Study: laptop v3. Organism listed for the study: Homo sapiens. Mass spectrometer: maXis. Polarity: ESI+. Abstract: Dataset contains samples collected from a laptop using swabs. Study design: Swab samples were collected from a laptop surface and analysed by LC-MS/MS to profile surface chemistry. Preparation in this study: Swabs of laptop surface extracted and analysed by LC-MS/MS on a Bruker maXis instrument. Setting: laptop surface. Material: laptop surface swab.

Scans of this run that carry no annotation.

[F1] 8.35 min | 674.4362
<pre>
640.4432:100
640.9445:59
641.4445:27
641.9431:12
671.4366:5
671.4819:6
</pre>

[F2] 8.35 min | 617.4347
<pre>
46.9691:6
198.0396:7
262.7812:6
265.0975:7
289.1370:8
295.3040:6
316.1630:7
317.1644:6
331.1504:9
332.1578:8
333.1677:61
334.1693:8
335.2328:6
339.1678:7
354.3489:6
503.3243:7
573.8887:6
603.3969:7
614.9123:8
615.4182:26
615.4677:13
617.4366:100
</pre>

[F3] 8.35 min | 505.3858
<pre>
145.0997:10
185.8882:16
211.1012:11
212.1194:12
236.9947:11
247.1201:13
252.8864:10
263.1585:9
267.1575:12
299.1849:9
302.2436:9
379.3920:16
421.3244:12
437.2502:10
451.7219:10
459.3699:11
463.1453:10
475.8341:10
502.4303:14
503.3542:10
503.4171:18
505.3839:100
</pre>

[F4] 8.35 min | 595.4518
<pre>
158.9695:9
177.1706:9
208.9829:9
226.9552:9
259.0968:9
259.1833:11
273.1977:12
281.1429:9
283.1604:9
313.1386:10
313.2019:14
315.1605:16
317.1751:13
324.1543:9
324.9567:10
341.2016:9
365.1355:16
554.3597:9
575.8774:10
586.6205:11
593.4222:20
595.4520:100
</pre>

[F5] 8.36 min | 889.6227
<pre>
226.9488:6
253.1711:3
265.9543:5
300.9072:4
311.1165:3
338.1943:5
388.2940:3
415.8141:4
431.3119:4
511.3304:4
548.3736:5
605.3763:4
633.4404:5
640.4437:6
640.9621:4
689.4339:6
698.4775:3
885.5980:4
886.6064:4
887.1080:4
887.6401:10
889.6207:100
</pre>

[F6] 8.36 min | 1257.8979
<pre>
115.0948:4
159.1095:4
216.9250:7
226.9511:6
250.9486:4
313.1436:4
314.9231:4
323.9968:4
350.2396:4
369.1705:5
386.1497:5
430.9031:4
500.9827:5
511.9107:4
571.2431:5
665.2526:5
669.4379:4
673.6132:4
683.4030:4
848.0740:4
1255.8540:6
1257.8971:100
</pre>

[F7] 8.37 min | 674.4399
<pre>
640.4451:100
640.9459:75
641.4496:42
641.9470:9
</pre>

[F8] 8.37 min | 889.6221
<pre>
53.0732:4
105.0726:4
191.1045:4
226.9500:10
243.9428:5
249.1383:4
275.2964:4
362.9252:4
365.1406:5
390.2218:4
414.1062:4
603.3501:4
631.4234:9
640.9517:4
647.5044:4
689.4650:7
693.4595:4
885.6143:5
887.0627:4
887.5995:5
887.6480:20
889.6263:100
</pre>

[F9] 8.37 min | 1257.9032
<pre>
158.9696:4
198.9676:4
226.9517:9
265.9569:4
287.1945:3
293.1698:4
293.8784:4
335.1452:3
362.9225:7
390.8545:4
430.9955:4
498.8947:4
539.4019:4
547.4074:4
609.4089:4
610.3911:4
635.2931:4
654.5226:4
926.4709:4
1071.1417:4
1209.6758:4
1257.9016:100
</pre>

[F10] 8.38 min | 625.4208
<pre>
115.1100:7
173.1541:17
174.1588:8
214.1547:5
231.1963:12
243.1729:7
311.2233:8
345.2030:10
347.2846:7
348.2860:6
369.2584:11
371.2400:6
387.2708:7
427.2949:6
429.2829:7
445.3080:9
573.3932:6
602.4172:6
623.3997:15
623.4442:7
623.4761:9
625.4211:100
</pre>

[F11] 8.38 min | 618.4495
<pre>
107.9643:24
115.0782:27
129.9935:28
173.1709:26
212.8854:26
243.1311:27
321.2263:25
331.1600:38
333.1689:100
334.1711:50
335.1935:32
359.1276:26
361.2061:41
361.2130:39
471.3568:26
527.4047:56
544.0070:25
559.4266:25
615.4260:63
616.4297:69
616.4711:40
616.7304:40
</pre>

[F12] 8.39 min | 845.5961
<pre>
155.0677:2
191.1144:2
226.9548:2
255.1409:2
265.9567:2
408.7782:2
493.4336:3
531.3641:3
587.3517:2
640.4671:3
640.9497:2
641.4432:2
645.4390:4
664.4299:2
715.4312:2
809.0541:3
815.5320:3
843.0435:4
843.5884:8
843.6972:3
844.0770:4
845.5963:100
</pre>
